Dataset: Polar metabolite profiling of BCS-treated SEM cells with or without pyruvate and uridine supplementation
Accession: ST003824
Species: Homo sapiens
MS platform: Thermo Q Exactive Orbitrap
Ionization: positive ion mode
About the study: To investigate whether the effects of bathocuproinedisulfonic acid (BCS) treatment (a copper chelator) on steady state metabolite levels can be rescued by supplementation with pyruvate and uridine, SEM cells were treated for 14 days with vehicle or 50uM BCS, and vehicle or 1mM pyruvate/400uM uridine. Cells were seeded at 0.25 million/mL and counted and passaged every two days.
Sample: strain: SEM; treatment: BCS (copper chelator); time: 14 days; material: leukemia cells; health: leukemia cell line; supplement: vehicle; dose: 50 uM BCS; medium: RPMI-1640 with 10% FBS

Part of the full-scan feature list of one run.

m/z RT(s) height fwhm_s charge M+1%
138.127 131 3.2e5 7 - -
209.138 131 2.7e5 6 - -
120.080 131 2.5e5 7 - -
191.142 131 2.0e5 18 - -
150.091 131 1.9e5 6 - -
254.159 131 1.9e5 7 - -
72.044 131 1.8e5 10 - -
146.117 131 1.6e5 6 - -
491.037 131 1.6e5 6 - -
121.101 131 1.2e5 16 - -
128.107 131 1.1e5 27 - -
95.085 131 1.1e5 13 - -
179.091 132 4.6e5 7 - -
173.132 132 3.1e5 9 - -
238.044 132 2.4e5 6 - -
247.087 132 2.2e5 7 - -
300.288 132 2.2e5 12 - -
136.112 132 2.0e5 74 - -
267.180 132 1.6e5 7 - -
86.060 132 1.2e5 90 - -
139.111 132 1.1e5 16 - -
215.127 132 1.1e5 13 - -
223.153 134 4.8e5 7 - -
164.073 134 3.7e5 6 - -
432.308 134 2.9e5 9 - -
450.319 134 2.8e5 9 - -
414.297 134 2.6e5 7 - -
517.119 134 2.4e5 7 - -
532.438 134 1.9e5 106 1 43
327.981 134 1.7e5 6 - -
499.098 134 1.6e5 6 - -
151.111 134 9.3e4 13 - -
273.216 135 2.4e5 6 - -
156.138 135 2.0e5 22 - -
153.102 135 1.8e5 9 - -
725.551 135 1.2e5 42 - -
975.744 135 1.1e5 7 - -
252.143 135 1.0e5 7 - -
202.118 135 1.0e5 7 - -
154.044 135 9.9e4 136 - -
207.123 135 8.5e4 75 - -
251.175 137 4.2e5 7 - -
165.112 137 3.9e5 6 - -
451.060 137 3.2e5 6 - -
202.086 137 2.7e5 7 - -
518.003 137 2.7e5 7 - -
149.132 137 2.2e5 6 - -
167.143 137 2.0e5 6 - -
144.138 137 1.8e5 75 - -
155.117 137 1.8e5 9 - -
229.190 137 1.7e5 6 - -
200.128 137 1.6e5 18 - -
128.143 137 1.6e5 106 - -
213.148 137 1.5e5 6 - -
235.117 137 1.4e5 12 - -
185.128 137 1.4e5 86 - -
158.096 137 1.4e5 6 - -
198.112 137 1.0e5 14 - -
160.075 137 9.8e4 24 - -
233.124 138 5.4e5 6 - -
260.185 138 4.7e5 9 - -
313.966 138 4.6e5 6 - -
310.247 138 4.1e5 6 - -
243.098 138 3.6e5 4 - -
265.164 138 3.4e5 4 - -
219.112 138 3.4e5 7 - -
219.056 138 3.3e5 6 - -
555.040 138 3.2e5 4 - -
156.080 138 2.9e5 9 - -
357.236 138 2.3e5 7 - -
179.070 138 2.1e5 6 - -
152.107 138 1.6e5 18 - -
298.163 138 1.6e5 10 - -
154.122 138 1.3e5 13 - -
274.164 138 1.2e5 6 - -
156.101 138 1.2e5 21 - -
128.070 138 1.1e5 84 - -
193.133 138 1.0e5 12 - -
174.148 140 5.2e5 6 - -
262.150 140 5.1e5 4 - -
170.153 140 4.7e5 7 - -
242.174 140 4.6e5 7 - -
367.003 140 4.2e5 4 - -
152.143 140 3.8e5 4 - -
251.148 140 3.2e5 4 - -
186.112 140 2.9e5 10 - -
135.116 140 2.0e5 9 - -
153.127 140 1.8e5 6 - -
226.143 140 1.8e5 4 - -
246.169 140 1.8e5 6 - -
129.102 140 1.7e5 93 - -
136.075 140 1.7e5 15 - -
304.108 140 1.7e5 4 - -
142.122 140 1.7e5 23 - -
244.153 140 1.6e5 21 - -
140.107 140 1.5e5 15 - -
185.117 140 1.5e5 12 - -
126.091 140 1.1e5 10 - -
228.122 140 1.1e5 17 - -
227.127 140 1.0e5 10 - -
